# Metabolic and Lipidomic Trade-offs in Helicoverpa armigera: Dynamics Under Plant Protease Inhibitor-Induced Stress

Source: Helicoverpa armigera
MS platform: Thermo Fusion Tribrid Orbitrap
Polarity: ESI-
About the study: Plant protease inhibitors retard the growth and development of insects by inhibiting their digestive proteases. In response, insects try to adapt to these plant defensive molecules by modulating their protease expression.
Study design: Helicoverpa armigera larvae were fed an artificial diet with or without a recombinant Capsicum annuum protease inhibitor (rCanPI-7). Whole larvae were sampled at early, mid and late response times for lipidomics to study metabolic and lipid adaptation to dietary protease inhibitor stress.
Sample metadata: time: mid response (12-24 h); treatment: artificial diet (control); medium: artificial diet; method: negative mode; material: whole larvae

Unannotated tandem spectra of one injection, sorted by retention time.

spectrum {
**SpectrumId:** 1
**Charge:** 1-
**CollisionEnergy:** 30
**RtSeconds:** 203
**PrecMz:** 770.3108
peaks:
(84.8853;4)
(93.9035;4)
(112.9855;100)
(164.0745;4)
(176.8967;4)
(180.9725;7)
(346.3991;4)
(382.1535;4)
(409.7234;7)
(569.6028;4)
}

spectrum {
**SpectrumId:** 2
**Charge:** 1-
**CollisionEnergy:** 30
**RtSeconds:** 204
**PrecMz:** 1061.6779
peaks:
(91.0228;6)
(102.1072;5)
(116.9479;7)
(255.2329;62)
(261.3257;6)
(281.2486;100)
(313.0595;6)
(393.1114;7)
(444.8914;7)
(480.3092;65)
(506.3252;57)
(577.9302;7)
(752.4241;8)
(769.4321;7)
}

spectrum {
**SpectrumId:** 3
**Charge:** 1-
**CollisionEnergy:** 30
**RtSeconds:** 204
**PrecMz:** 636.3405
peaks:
(88.0210;8)
(98.1076;7)
(103.9392;7)
(112.9854;100)
(114.9896;11)
(124.0010;8)
(199.9336;7)
(207.9837;8)
(281.2488;20)
(611.6956;8)
}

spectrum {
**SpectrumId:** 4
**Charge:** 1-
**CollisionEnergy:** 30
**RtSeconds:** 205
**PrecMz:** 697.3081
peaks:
(83.9973;12)
(146.9607;21)
(148.8176;29)
(148.8322;70)
(148.8468;34)
(148.9216;11)
(174.9560;100)
(432.3205;14)
(590.6985;13)
}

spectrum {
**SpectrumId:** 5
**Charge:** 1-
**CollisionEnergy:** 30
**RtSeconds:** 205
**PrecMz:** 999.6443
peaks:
(214.0485;2)
(281.2486;100)
(478.2941;18)
}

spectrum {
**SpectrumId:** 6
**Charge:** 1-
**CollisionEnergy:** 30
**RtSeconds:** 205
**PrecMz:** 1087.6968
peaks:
(242.0798;3)
(281.2486;100)
(506.3252;46)
}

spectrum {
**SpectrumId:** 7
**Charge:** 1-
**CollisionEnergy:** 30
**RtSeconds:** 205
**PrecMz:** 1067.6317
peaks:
(163.1355;2)
(196.0378;2)
(214.0483;3)
(219.8601;2)
(274.8062;2)
(281.2487;100)
(327.8717;2)
(424.1436;2)
(478.2938;44)
(504.5171;2)
(608.7347;2)
(1039.2460;2)
}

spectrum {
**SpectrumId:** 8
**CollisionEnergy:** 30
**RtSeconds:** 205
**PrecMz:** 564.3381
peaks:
(224.0692;5)
(242.0799;3)
(279.2330;100)
(281.2486;3)
(504.3099;17)
}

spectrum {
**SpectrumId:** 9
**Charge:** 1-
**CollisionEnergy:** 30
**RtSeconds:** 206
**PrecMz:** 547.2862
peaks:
(214.0484;3)
(281.2485;34)
(282.2520;100)
(479.2982;8)
}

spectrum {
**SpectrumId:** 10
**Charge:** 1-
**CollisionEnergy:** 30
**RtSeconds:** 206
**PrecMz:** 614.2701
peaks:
(281.2486;100)
(478.2939;27)
}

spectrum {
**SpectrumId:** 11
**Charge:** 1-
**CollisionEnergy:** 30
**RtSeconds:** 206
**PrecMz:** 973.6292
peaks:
(83.9031;4)
(114.8816;4)
(144.1718;5)
(171.8851;4)
(178.0568;4)
(186.8166;4)
(196.0374;5)
(242.9371;4)
(255.2328;29)
(281.2485;100)
(356.9074;5)
(383.2926;7)
(384.2942;6)
(401.8828;5)
(452.2795;13)
(478.2932;18)
(529.7432;5)
(601.5456;6)
(655.5834;4)
}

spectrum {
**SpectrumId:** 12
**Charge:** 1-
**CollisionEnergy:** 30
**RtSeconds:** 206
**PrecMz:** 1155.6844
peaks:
(112.9855;100)
(281.2487;20)
(292.0891;10)
(391.8095;10)
(398.7005;9)
(506.3269;19)
(570.5023;10)
(988.4108;11)
}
